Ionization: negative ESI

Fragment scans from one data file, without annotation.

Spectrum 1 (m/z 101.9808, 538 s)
  61.988   100

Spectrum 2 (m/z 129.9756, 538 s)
  101.981   100
  124.001   13
  124.997   47
  129.976   62

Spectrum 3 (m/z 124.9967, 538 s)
  101.981   100
  124.997   47

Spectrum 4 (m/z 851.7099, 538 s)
  67.054   2
  69.070   3
  79.054   1
  81.070   3
  83.086   2
  93.070   1
  95.085   2
  97.101   1
  107.085   1
  109.101   1
  111.117   1
  121.101   2
  135.117   1
  547.471   1
  569.453   2
  575.503   2
  597.485   5
  851.710   100

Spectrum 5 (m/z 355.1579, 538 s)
  99.926   17
  115.921   11
  116.929   29
  311.168   1
  343.158   1
  355.158   100

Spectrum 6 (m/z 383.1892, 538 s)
  101.981   46
  129.976   25
  132.868   16
  134.865   12
  136.863   5
  146.966   100
  355.158   38
  356.160   9
  381.174   7
  383.189   32

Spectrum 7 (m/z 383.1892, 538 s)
  99.926   17
  115.921   11
  116.929   29
  325.184   1
  383.190   100

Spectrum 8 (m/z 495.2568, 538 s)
  115.921   8
  116.928   100
  495.257   24

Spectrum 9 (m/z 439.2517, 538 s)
  99.926   18
  115.921   11
  116.928   27
  439.252   100

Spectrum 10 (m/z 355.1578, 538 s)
  101.981   46
  129.976   28
  132.868   17
  134.865   11
  136.863   5
  146.966   100
  355.158   35

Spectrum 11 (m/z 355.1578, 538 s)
  99.926   17
  115.921   11
  116.929   30
  311.168   1
  343.159   1
  355.158   100

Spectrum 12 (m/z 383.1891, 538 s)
  99.926   19
  115.921   11
  116.928   29
  325.184   1
  353.178   1
  371.190   1
  383.190   100

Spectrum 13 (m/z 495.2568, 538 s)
  129.976   28
  132.868   17
  134.865   11
  136.863   5
  146.966   100
  355.158   35
  356.160   9
  381.173   6
  383.189   28
  384.192   7
  493.262   3
  495.257   71

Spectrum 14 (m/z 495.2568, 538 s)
  115.921   9
  116.929   100
  495.257   22

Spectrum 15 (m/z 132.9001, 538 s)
  115.921   100
  132.900   35

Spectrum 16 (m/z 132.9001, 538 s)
  115.921   100
  132.900   22

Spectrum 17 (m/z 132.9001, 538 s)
  115.921   100
  132.900   31

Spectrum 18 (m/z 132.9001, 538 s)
  115.921   100
  132.900   16

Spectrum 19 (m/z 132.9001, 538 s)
  115.921   100
  132.900   25

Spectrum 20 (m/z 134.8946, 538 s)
  99.926   2
  134.894   100

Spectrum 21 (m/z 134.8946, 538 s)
  99.926   2
  117.918   1
  134.895   100

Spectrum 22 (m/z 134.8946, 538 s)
  99.926   2
  117.918   1
  134.895   100

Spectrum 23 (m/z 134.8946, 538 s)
  99.926   2
  134.895   100

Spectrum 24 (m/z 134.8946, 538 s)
  99.926   2
  117.919   1
  134.895   100

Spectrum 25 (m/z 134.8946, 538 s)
  99.926   2
  117.919   1
  134.895   100

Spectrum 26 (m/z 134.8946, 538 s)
  99.926   2
  117.918   1
  134.895   100

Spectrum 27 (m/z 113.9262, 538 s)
  68.995   1
  69.999   1
  97.931   21
  113.926   100

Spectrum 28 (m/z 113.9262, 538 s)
  68.995   1
  97.931   20
  113.926   100

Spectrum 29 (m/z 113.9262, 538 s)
  68.995   1
  69.999   1
  97.931   20
  113.926   100

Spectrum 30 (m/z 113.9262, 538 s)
  68.995   3
  69.999   3
  97.931   20
  113.926   100

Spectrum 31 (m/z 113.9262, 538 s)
  68.995   2
  69.999   2
  97.931   20
  113.926   100

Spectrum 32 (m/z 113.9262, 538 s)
  68.995   4
  69.999   3
  97.931   20
  113.926   100

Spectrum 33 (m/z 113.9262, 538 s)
  68.995   3
  69.999   3
  97.931   20
  113.926   100

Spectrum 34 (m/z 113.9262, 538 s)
  68.995   2
  69.999   2
  97.931   19
  113.926   100

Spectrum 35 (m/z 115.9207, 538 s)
  99.926   20
  115.921   100

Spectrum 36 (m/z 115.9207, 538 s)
  99.926   21
  115.921   100

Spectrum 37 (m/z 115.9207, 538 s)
  99.926   20
  115.921   100

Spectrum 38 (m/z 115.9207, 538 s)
  99.926   21
  115.921   100

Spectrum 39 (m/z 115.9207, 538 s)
  99.926   20
  115.921   100

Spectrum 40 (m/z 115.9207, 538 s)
  99.926   21
  115.921   100
